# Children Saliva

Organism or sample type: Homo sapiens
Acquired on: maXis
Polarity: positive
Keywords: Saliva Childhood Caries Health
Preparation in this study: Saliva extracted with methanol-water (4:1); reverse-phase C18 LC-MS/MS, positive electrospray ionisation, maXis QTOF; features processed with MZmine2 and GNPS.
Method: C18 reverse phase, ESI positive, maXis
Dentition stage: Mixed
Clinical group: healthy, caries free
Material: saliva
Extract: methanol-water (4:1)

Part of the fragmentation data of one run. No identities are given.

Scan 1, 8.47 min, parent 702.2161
149.0441 122
207.0328 194
223.0620 307
224.0703 126
225.0470 151
267.0012 195
281.0504 231
285.0070 212
297.0835 256
299.0580 303
355.0709 577
356.0720 274
357.0675 205
359.0283 206
371.0960 999
372.0995 500
373.0928 220
429.0916 239
430.0873 141
445.1216 595
446.1206 202
447.1094 195

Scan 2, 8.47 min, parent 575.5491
111.1176 68
123.1198 116
177.0858 159
193.1179 82
207.1030 69
251.0416 111
283.1530 72
329.1898 141
359.2104 85
403.2196 80
434.4085 90
458.2964 70
500.4444 192
502.4662 215
503.4543 74
514.3569 69
533.3845 69
535.3557 94
557.3627 71
573.3727 94
573.5320 999
575.5506 939

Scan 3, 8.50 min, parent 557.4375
76.0768 55
123.1207 65
163.0724 153
174.0895 52
209.1201 63
223.0612 51
239.1236 147
251.0488 48
257.2494 54
280.2778 55
283.1468 52
292.2103 69
315.1731 62
315.2029 66
413.2233 52
445.2445 57
449.3596 82
486.4335 164
487.4227 121
525.4135 158
555.4326 63
557.4385 999

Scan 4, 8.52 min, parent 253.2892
85.0973 999
113.1291 779
141.1655 934
193.1095 753
210.0717 675
238.9885 649

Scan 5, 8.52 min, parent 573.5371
102.0663 42
123.1183 43
130.1019 36
201.1044 40
241.2195 86
242.2229 39
247.2433 36
267.0170 35
267.1216 34
273.0101 35
327.2115 39
345.1605 38
359.2074 41
434.4049 60
436.4121 36
458.2944 76
498.3940 35
500.4461 195
501.4497 189
502.4642 143
571.4047 53
573.5322 999

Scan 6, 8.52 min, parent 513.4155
109.0970 234
124.1243 234
149.1269 217
193.1992 259
215.1427 157
221.1722 217
245.0926 173
273.1095 259
317.2947 190
345.1530 215
387.2656 278
397.3418 160
434.4472 223
457.2885 173
468.3419 264
469.3525 160
473.3354 231
495.3760 162
496.3827 160
510.4181 259
511.3349 286
513.4137 999

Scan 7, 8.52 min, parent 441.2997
85.1010 352
96.0912 369
141.1471 352
193.1951 324
196.1154 397
207.1356 415
235.2396 358
277.1059 653
329.1699 415
370.2061 449
379.3077 318
380.3129 431
385.3904 409
401.3432 369
407.4206 329
425.3215 562
425.3792 443
426.3877 579
439.2864 460
439.3268 619
439.3593 999
439.4437 500

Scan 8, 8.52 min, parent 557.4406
97.0653 418
123.1176 389
133.1061 793
149.1305 394
163.0710 783
171.1173 408
197.1181 423
209.1264 442
261.1502 399
363.1645 394
430.3231 476
441.3568 380
449.3797 456
486.4324 596
513.3673 428
516.3354 413
525.4204 403
529.4160 504
537.4767 432
554.4023 456
555.4316 528
557.4398 999

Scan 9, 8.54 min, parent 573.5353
113.1332 55
123.1147 134
165.1741 46
171.0444 46
177.1275 39
194.9958 38
249.2602 37
251.1147 52
257.2080 41
263.2338 58
327.8463 39
336.2518 42
401.2266 77
434.4027 49
457.2830 48
500.4459 228
502.4626 149
525.3550 41
535.3336 115
536.3304 60
570.3863 37
573.5317 999

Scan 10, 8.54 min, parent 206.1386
76.0743 265
120.0418 183
135.1116 42
149.0676 144
165.1134 298
206.1356 999

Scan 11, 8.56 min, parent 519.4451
110.0626 209
111.1254 168
123.0825 173
133.0992 238
152.1462 156
159.1177 195
209.0789 146
228.9940 173
229.1962 183
257.2107 180
257.2320 228
281.0556 226
293.0919 168
389.2066 315
441.4037 192
446.4052 197
460.3090 170
480.9458 156
501.3820 209
505.2943 163
517.3471 999
519.4424 315

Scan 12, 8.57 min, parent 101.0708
101.0731 999
101.3741 83

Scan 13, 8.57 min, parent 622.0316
83.0599 82
208.9614 54
219.1745 90
252.0341 62
267.9460 158
274.9518 85
289.9461 114
313.2189 72
331.9531 91
353.2275 56
442.3000 58
456.9882 57
475.9904 132
540.0039 73
558.0208 75
579.3552 61
608.4062 61
619.4077 61
619.4543 58
620.4387 67
620.4730 69
622.0274 999

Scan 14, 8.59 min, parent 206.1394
95.0871 999
107.0619 899

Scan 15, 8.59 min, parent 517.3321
95.0821 30
113.0565 30
115.1011 32
120.9921 25
123.1156 35
151.1498 39
223.1987 22
233.1446 22
290.1700 25
333.1583 23
339.2838 23
429.3120 22
453.3469 25
459.5021 29
461.3683 24
472.3826 26
502.4172 23
514.3607 40
515.3405 74
515.4041 89
515.4481 58
517.3330 999

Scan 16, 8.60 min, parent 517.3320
111.0826 34
120.9969 89
124.1180 46
133.0989 34
137.1356 31
157.0808 32
207.2098 67
260.2462 61
270.9908 41
280.2209 38
322.0651 33
364.3294 41
397.3777 32
429.3444 40
444.3966 43
445.2769 31
451.3407 33
457.0861 33
515.3345 32
515.4156 73
515.4473 123
517.3299 999

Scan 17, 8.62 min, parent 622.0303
124.0861 54
162.0485 52
191.1806 49
253.1120 55
267.0447 49
267.9421 46
290.0094 46
322.2807 50
331.9666 54
365.2902 51
393.9612 57
453.3003 47
455.2049 54
475.9813 49
511.2515 151
540.0114 75
558.4845 55
559.0237 47
567.3256 55
603.6434 49
620.4733 63
622.0306 999

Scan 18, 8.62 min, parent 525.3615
101.0671 120
121.1012 118
123.0349 90
127.0929 112
142.1234 104
150.1009 86
217.1611 97
227.2155 125
268.2358 94
271.1194 79
285.1183 94
285.1475 106
285.1944 89
293.1727 78
313.1878 88
423.3253 91
507.4101 157
522.5923 102
523.3463 149
523.5170 107
523.6007 133
525.3654 999

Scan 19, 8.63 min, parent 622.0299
98.9796 55
277.1763 70
311.2275 63
331.9612 73
332.9402 65
336.1308 58
343.0745 199
344.0785 108
399.1361 121
400.1382 95
455.1888 97
512.2396 61
540.0143 65
558.0159 97
567.3190 157
581.3324 62
581.3632 74
619.1130 99
619.4680 90
619.6052 66
620.1203 84
622.0319 999

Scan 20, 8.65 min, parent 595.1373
190.9962 115
207.0344 86
223.0652 522
224.0660 101
225.0441 96
265.0175 86
266.9988 73
281.0524 428
282.0492 119
283.0471 145
297.0828 824
298.0779 190
299.0666 732
300.0660 157
301.0610 117
302.0530 82
355.0690 999
356.0745 236
357.0660 207
365.2039 64
371.1069 179
372.0998 97

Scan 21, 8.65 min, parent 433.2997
85.1032 122
93.0677 119
102.9899 145
149.0242 253
164.9831 251
179.0020 450
179.0649 113
179.9993 314
180.9809 195
194.9965 299
197.0115 130
213.0090 152
214.9977 137
229.0023 176
232.9886 131
267.0976 164
269.2451 115
415.1481 152
416.4055 128
431.1749 387
431.3428 218
433.2993 999

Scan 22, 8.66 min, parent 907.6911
129.1093 116
164.9874 123
171.0153 94
179.0023 205
197.0129 94
223.1165 98
229.0038 108
249.0729 195
433.2990 999
434.2910 324
435.2939 410
475.3936 194
577.4086 93
580.3847 103
601.4844 986
602.4894 657
603.4965 253
745.5767 320
746.5804 169
747.5698 198
748.5771 110
889.6942 130

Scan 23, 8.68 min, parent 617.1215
102.0665 57
128.1078 69
129.1264 51
139.0975 53
207.0335 61
209.0413 59
213.0901 46
223.0593 49
283.0599 47
285.9669 49
297.0757 129
299.0682 78
306.2884 49
475.2938 62
481.3876 47
573.5502 45
601.4218 52
613.4515 70
615.4390 84
615.5251 51
615.5874 106
617.1221 999

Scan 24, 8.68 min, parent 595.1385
101.0757 190
102.0767 152
118.0873 165
136.1328 187
207.0281 189
223.0615 999
225.0495 213
266.9997 173
281.0485 400
282.0472 237
285.0127 229
297.0908 213
299.0614 457
300.0645 324
301.0550 223
310.3075 211
323.0717 177
355.0709 615
356.0672 511
371.0865 154
373.0700 158
548.3901 154

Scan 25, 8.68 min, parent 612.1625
101.0752 365
141.1290 201
208.1712 257
223.0637 539
225.0401 265
230.0418 205
239.2763 162
248.9810 165
265.0386 159
266.9958 235
281.0003 193
281.0479 247
297.0822 363
299.0612 999
300.0640 197
315.1831 227
321.2413 166
355.0697 500
371.0992 377
373.0856 313
542.4818 209
595.1699 207

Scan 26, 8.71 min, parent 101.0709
100.0752 108
101.0717 999
101.0925 154
101.1156 145

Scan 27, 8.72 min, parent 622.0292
112.0386 44
154.1219 52
225.9860 56
229.9240 45
233.1542 51
248.9830 45
291.2020 54
396.9469 67
475.9958 59
476.9742 60
477.9888 48
495.4583 58
498.2721 44
539.9990 60
541.2770 46
558.0476 63
563.3418 73
575.3352 46
619.4059 74
619.4449 102
620.3760 74
622.0273 999

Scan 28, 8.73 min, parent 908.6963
179.0005 187
194.9958 119
224.9876 235
239.0001 144
249.0782 161
263.0929 126
307.2120 235
323.1005 161
433.2978 675
434.2983 335
435.2936 154
475.4014 147
476.4344 93
601.4844 999
602.4850 644
603.4861 223
745.5838 104
746.5855 179
746.6383 97
889.6603 118
889.6932 115
906.5448 104

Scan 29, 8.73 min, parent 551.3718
113.0713 166
124.0847 155
157.0949 238
179.1794 175
192.9799 159
240.9089 132
295.2845 135
296.2563 215
298.2527 166
298.3507 348
312.8909 173
321.9236 193
507.4213 155
535.4569 148
548.3885 184
548.4261 296
548.5051 135
548.5533 175
549.3636 160
549.4064 234
549.4780 146
551.3724 999

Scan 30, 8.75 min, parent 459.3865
121.0157 124
123.0106 152
134.1060 179
149.0736 152
163.1336 146
170.2019 197
208.2254 126
223.1956 133
239.2028 131
241.2205 303
242.2273 166
274.2041 157
275.1692 205
347.1817 182
357.3251 167
391.3188 129
439.3845 323
441.3885 133
457.3328 167
457.3821 179
457.4232 210
459.3835 999

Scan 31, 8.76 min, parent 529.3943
83.1068 249
97.0999 327
121.1087 218
133.0932 215
165.1598 198
271.0033 203
287.1099 208
291.1918 322
303.1239 297
327.1960 203
359.1757 289
363.2202 251
364.2329 345
415.2398 659
422.2303 203
471.3033 383
485.4002 208
487.3248 200
508.4241 307
526.4310 208
527.3705 999
527.4362 269

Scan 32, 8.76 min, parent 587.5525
123.1179 127
139.0081 100
150.1271 104
175.0867 102
299.1003 99
329.1732 123
359.1601 92
403.3807 131
404.4055 119
416.2446 100
471.3036 125
499.3906 98
514.4645 140
516.4854 128
527.3671 188
528.3704 96
549.3444 113
550.3454 104
585.1332 92
585.3751 189
585.4784 175
587.5532 999

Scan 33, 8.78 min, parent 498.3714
159.0200 689
160.0170 27
161.0275 22
171.0279 26
173.0333 28
215.0829 999
216.0867 227
229.1032 26
256.1002 39
267.2688 21
271.1448 755
272.1489 95
311.3329 22
352.2990 23
356.3274 24
439.3319 557
440.3384 128
441.3455 42
445.3522 22
457.3445 41
475.3964 33
479.4941 26

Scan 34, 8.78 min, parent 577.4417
120.9973 46
123.1155 44
124.0889 53
165.1709 44
251.0466 214
257.2057 42
307.1087 131
363.1681 274
364.1770 110
419.2276 139
430.2242 48
475.2992 228
476.3052 99
502.4596 138
503.4701 60
520.3575 400
521.3582 147
539.4561 45
557.4571 81
574.4496 45
575.5500 843
577.4440 999

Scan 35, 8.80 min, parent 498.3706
123.1083 66
127.0382 67
127.1152 76
143.1042 84
159.0210 264
215.0811 999
217.0848 58
222.1427 66
233.1033 59
244.1268 56
271.1468 415
271.1920 62
286.1703 61
291.1983 57
439.3311 490
439.3848 61
440.3388 126
453.3354 71
455.3061 55
475.3951 61
476.3980 66
479.4596 75

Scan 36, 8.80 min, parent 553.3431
109.1005 43
216.1262 51
223.0626 47
257.2101 176
312.2600 52
313.1781 67
351.2874 51
355.2809 87
441.2260 133
454.2905 54
497.2806 999
498.2799 338
499.2888 78
537.4441 326
538.2914 54
538.3174 65
538.4575 83
550.6412 119
551.3343 41
551.3716 86
551.6358 132
553.3376 102

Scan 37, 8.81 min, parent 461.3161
97.1018 213
109.1035 238
156.1409 151
165.0876 209
188.0801 158
205.1553 211
205.1912 170
217.1970 147
219.0966 213
223.0633 195
243.2088 220
295.1584 147
315.2620 183
405.3525 179
441.3817 195
443.4251 213
445.3991 312
446.1275 149
458.3502 181
459.2747 234
459.4202 942
461.3112 999

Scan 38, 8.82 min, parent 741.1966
149.0436 249
207.0294 117
221.0827 202
225.0457 172
239.0949 128
266.9963 120
281.0493 402
283.0482 166
299.0612 999
300.0577 199
326.9660 151
341.0192 114
344.9753 113
355.0686 347
356.0697 137
359.0288 310
415.0369 114
429.0879 564
431.0828 106
503.1071 903
504.1086 441
505.1059 223

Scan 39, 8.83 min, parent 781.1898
225.0538 90
266.0190 41
282.0528 51
283.0402 44
285.0148 37
299.0648 45
300.0671 61
301.0569 106
355.0704 118
356.0676 62
357.0723 96
371.1013 54
372.1031 47
373.1023 95
430.0877 40
431.0896 105
445.1164 48
446.1296 49
447.1287 59
778.2182 37
779.2457 45
781.1862 999

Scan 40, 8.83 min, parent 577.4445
109.1044 52
123.1161 55
237.1802 41
239.1156 41
322.2480 75
363.1742 68
377.2557 134
395.8714 50
420.2472 71
436.4188 76
475.3055 71
502.4620 120
504.4709 95
520.3510 58
537.3475 135
538.3820 46
557.4604 49
574.4873 57
575.0043 41
575.4627 56
575.5493 999
577.4468 755

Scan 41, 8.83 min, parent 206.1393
85.0643 160
95.0875 148
142.1210 93
149.0232 88
151.0586 169
159.0947 181
162.1110 162
165.1107 444
188.1232 97
206.1361 999

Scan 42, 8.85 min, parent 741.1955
207.0309 232
239.0879 220
281.0503 688
283.0378 306
285.0164 234
295.1074 183
299.0633 922
328.1412 214
341.0161 276
343.0141 201
355.0747 273
359.0200 209
361.0315 285
429.0873 580
431.1048 271
503.0998 999
504.1042 254
504.1343 258
505.1062 273
569.2950 216
681.4330 249
682.4377 229

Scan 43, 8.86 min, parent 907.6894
129.1089 71
179.0009 173
194.9963 118
197.0140 122
214.9794 68
229.0006 87
267.0886 90
307.2072 82
307.2256 94
433.2941 547
434.3007 237
435.2975 174
475.3311 73
475.4061 88
476.3940 143
601.4874 999
602.4852 455
603.4814 143
745.5773 264
746.5871 179
748.5886 66
905.5678 68

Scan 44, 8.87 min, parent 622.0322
83.0586 47
85.1013 50
240.9254 38
250.0717 60
282.3055 43
283.9550 43
315.3045 40
334.9327 38
336.9456 42
349.9617 49
379.3223 44
396.9475 38
455.9887 60
457.9789 49
474.0078 44
477.9982 66
540.0128 121
558.0305 50
567.3217 53
619.4694 46
619.6588 43
622.0296 999

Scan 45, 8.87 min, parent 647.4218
124.0877 33
179.1053 36
205.1415 42
246.1035 56
263.1370 35
270.0588 36
289.3116 41
362.1667 37
367.1027 167
423.1661 91
424.1783 65
480.2376 55
481.2409 36
535.3021 120
536.2918 49
563.4174 36
566.5549 48
587.4888 33
591.3649 69
598.3791 41
645.3665 64
647.4203 999

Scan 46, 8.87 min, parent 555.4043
123.1159 90
138.0993 79
147.1174 67
223.0658 86
245.0890 74
251.2229 91
259.2195 68
273.2151 90
283.2126 82
311.3118 68
315.1641 89
337.2627 81
341.3307 69
356.2924 78
385.1969 158
393.3672 66
481.4263 70
503.3303 129
552.6403 138
553.3979 100
553.4364 89
555.4045 999

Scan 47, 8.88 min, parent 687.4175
101.0957 96
107.0854 46
115.1101 141
155.0482 49
163.1492 53
173.1531 66
199.0830 57
254.1759 58
347.2722 51
369.3447 58
401.2581 60
429.0911 39
455.2170 44
459.2750 47
497.2644 43
523.3174 61
537.0917 51
611.9225 40
645.3810 59
649.3792 64
668.4761 44
687.4107 999

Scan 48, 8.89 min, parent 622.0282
227.9865 46
254.9257 49
269.9355 58
274.9245 45
289.9399 68
291.9327 47
312.9951 45
329.9568 65
334.9364 42
343.0687 56
351.9573 63
353.2236 48
399.1291 91
432.3297 40
455.1925 59
511.2746 103
513.2673 52
567.3338 48
582.3832 48
584.5702 55
607.5139 43
622.0294 999

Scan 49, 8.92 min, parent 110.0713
109.0750 778
109.0996 228
110.0701 999
110.0963 213

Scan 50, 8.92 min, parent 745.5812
147.0648 238
175.1259 230
177.1097 230
186.1205 253
224.9869 726
239.0004 233
240.9826 475
255.0008 207
256.9775 250
258.9914 243
269.9800 207
339.1355 207
342.0766 225
407.1871 281
478.4691 228
517.3306 273
645.3569 321
662.5037 276
677.4810 225
678.4813 296
743.5795 250
745.5873 999

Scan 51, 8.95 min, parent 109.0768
107.9712 246
108.0754 217
109.0754 999

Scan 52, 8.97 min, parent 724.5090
301.0980 61
409.1925 52
437.1858 137
438.1842 81
455.1985 82
483.2718 62
493.2465 255
494.2520 60
511.2621 152
549.3107 290
550.3182 76
567.3181 166
605.3720 257
606.3801 151
623.3867 259
624.3882 194
661.4414 302
662.4337 103
679.4488 999
680.4556 512
681.4609 56
724.5038 671

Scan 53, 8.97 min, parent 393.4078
95.0872 421
109.1037 583
125.1347 999
127.1134 607
139.1482 621
141.1652 559
153.1846 401
167.0548 469
177.0880 941
177.1153 511
177.1642 401
179.0907 430
195.2026 516
198.2250 507
301.1628 569
319.2086 425
359.1969 473
374.3824 507
375.4120 569
376.4104 607
391.1759 430
393.4092 693

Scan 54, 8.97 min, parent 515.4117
81.0773 287
107.0830 370
111.1213 436
151.1499 443
195.0983 258
195.1350 218
207.2057 403
215.1521 320
219.0712 218
227.1027 269
231.1172 294
232.2154 269
265.1864 334
289.1822 396
290.1837 240
303.3057 254
353.2465 233
403.1970 225
458.3966 211
499.4586 214
513.4281 247
515.4165 999

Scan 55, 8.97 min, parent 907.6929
179.0005 84
194.9946 121
210.9923 89
224.9881 123
239.0043 163
297.0979 92
307.2071 182
323.1153 92
433.2979 999
434.2949 256
435.2891 142
475.4075 147
577.3924 111
578.3969 118
579.3830 105
601.4858 999
602.4866 476
603.4922 148
745.5768 232
746.5745 182
747.5615 113
747.6054 85

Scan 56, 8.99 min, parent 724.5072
381.1249 97
437.1945 135
439.2019 119
493.2468 192
494.2586 175
495.2623 117
511.2552 101
512.2587 97
549.3105 239
550.3147 111
551.3293 73
567.3228 256
568.3249 148
606.3729 181
623.3801 333
624.3875 104
661.4434 290
662.4447 126
679.4467 946
680.4513 384
681.4507 78
724.5045 999

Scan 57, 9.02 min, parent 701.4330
112.0269 30
166.0947 30
167.1102 29
168.1138 68
175.0975 38
208.0298 51
279.1431 36
281.0513 36
355.0717 36
371.1121 39
378.3441 31
411.3179 27
477.4992 41
479.3559 29
502.4102 28
517.3559 33
532.3865 28
553.3796 39
605.5361 32
605.6249 44
698.6990 28
701.4332 999

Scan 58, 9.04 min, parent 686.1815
207.0302 131
223.0646 309
225.0455 237
266.9978 354
281.0477 281
285.0102 369
297.0795 380
299.0575 267
300.0584 150
341.0134 113
355.0717 999
356.0671 179
357.0646 101
359.0295 143
371.0995 813
372.1071 228
373.0926 324
429.0885 204
430.0849 189
431.0925 200
683.5401 108
686.1758 674

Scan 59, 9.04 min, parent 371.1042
93.0714 97
111.1172 91
123.1117 116
135.1197 195
207.0404 152
222.9332 102
246.2277 96
250.9660 192
265.0229 137
266.9962 500
268.0067 195
281.0538 289
285.0109 364
286.0126 196
295.2191 114
299.0575 360
332.1176 111
355.0703 999
356.0740 286
357.0654 410
368.4242 93
369.3781 227

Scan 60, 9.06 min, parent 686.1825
97.0753 232
123.1133 160
195.1728 187
223.0679 434
225.0424 258
251.0350 175
265.0205 173
281.0481 577
297.0840 192
299.0633 375
355.0257 153
355.0699 648
356.0631 285
357.0731 205
359.0379 155
360.2243 164
363.1722 179
371.1025 999
373.1005 285
429.0819 145
476.2955 153
684.5148 168

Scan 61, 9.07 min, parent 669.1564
179.1710 182
223.0652 407
225.0495 262
267.0140 158
281.0475 334
282.0512 184
297.0830 243
298.0798 195
299.0622 332
355.0702 568
356.0746 408
357.0675 264
359.0341 200
360.0343 222
371.1030 999
373.1007 328
393.3884 144
429.0804 344
430.1001 186
521.1243 174
643.5834 175
644.6061 205

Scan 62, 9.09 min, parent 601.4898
113.0992 87
120.9935 107
123.1150 103
157.1894 90
165.0115 94
179.0033 275
180.0018 169
194.9963 176
197.8244 108
210.9941 95
211.9872 101
250.0850 83
267.0853 106
269.1369 90
277.1567 93
281.1043 133
375.2069 119
377.2671 78
599.3384 78
599.4276 178
599.5425 135
601.4849 999

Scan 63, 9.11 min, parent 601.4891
120.9945 102
164.9829 243
179.0025 427
180.0005 167
180.9771 116
194.9979 200
197.0074 182
213.0026 92
214.9961 155
217.0148 89
228.9967 184
249.0830 155
257.0127 106
263.0976 98
267.0876 106
320.3339 103
420.2419 102
433.2549 94
528.4736 228
599.4210 190
599.5481 102
601.4885 999
